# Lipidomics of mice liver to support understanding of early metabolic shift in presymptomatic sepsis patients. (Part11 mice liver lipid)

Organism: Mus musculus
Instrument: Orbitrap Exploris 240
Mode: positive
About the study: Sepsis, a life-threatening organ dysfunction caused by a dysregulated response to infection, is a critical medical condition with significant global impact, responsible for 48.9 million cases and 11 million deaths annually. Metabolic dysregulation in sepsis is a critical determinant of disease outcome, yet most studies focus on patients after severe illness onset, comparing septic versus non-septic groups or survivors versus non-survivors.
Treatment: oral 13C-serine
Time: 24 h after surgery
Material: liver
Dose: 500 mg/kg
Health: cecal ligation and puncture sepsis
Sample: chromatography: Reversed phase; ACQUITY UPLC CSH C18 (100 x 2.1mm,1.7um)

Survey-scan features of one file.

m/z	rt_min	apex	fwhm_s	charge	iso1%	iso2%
769.539	7.28	1.4e6	9	-	-	-
782.569	7.30	1.8e9	8	1	50	16
764.522	7.30	4.7e8	8	1	54	19
858.599	7.30	1.2e7	8	1	56	16
793.560	7.30	2.3e6	12	2	89	-
202.078	7.31	2.3e7	8	1	12	-
786.505	7.31	6.2e6	11	-	-	-
203.086	7.31	4.9e6	8	-	-	-
623.502	7.31	3.3e6	5	-	-	-
837.610	7.31	2.7e6	9	1	67	-
930.606	7.31	2.0e6	9	-	-	-
802.474	7.32	2.0e6	10	-	-	-
821.530	7.34	3.3e6	14	-	-	-
801.543	7.34	1.8e6	4	-	-	-
787.508	7.36	3.5e6	12	1	34	-
793.021	7.36	1.8e6	10	-	-	-
804.551	7.37	2.5e7	14	1	53	-
820.524	7.37	6.7e6	14	-	-	-
822.528	7.38	2.0e6	13	1	18	-
830.567	7.49	1.3e7	7	1	58	-
846.540	7.50	3.4e6	7	1	51	45
852.231	7.50	2.2e6	5	-	-	-
808.585	7.51	2.7e8	8	1	56	18
705.591	7.51	3.4e6	6	1	55	-
760.201	7.51	2.0e6	7	1	69	-
798.531	7.51	1.7e6	6	-	-	-
820.584	7.52	7.8e6	8	1	58	18
766.563	7.52	1.8e6	5	1	66	-
790.538	7.54	8.3e7	8	1	54	20
812.544	7.55	1.5e7	8	1	70	27
815.554	7.55	4.7e6	10	1	45	-
758.640	7.57	2.0e7	8	-	-	-
758.686	7.57	9.0e6	9	-	-	-
227.451	7.57	1.7e6	11	-	-	-
202.078	7.60	3.6e7	8	1	12	-
203.086	7.60	8.6e6	8	-	-	-
1159.336	7.60	2.3e6	10	-	-	-
227.448	7.60	1.9e6	10	-	-	-
758.569	7.61	3.6e9	9	1	50	16
770.562	7.61	3.4e6	10	-	-	-
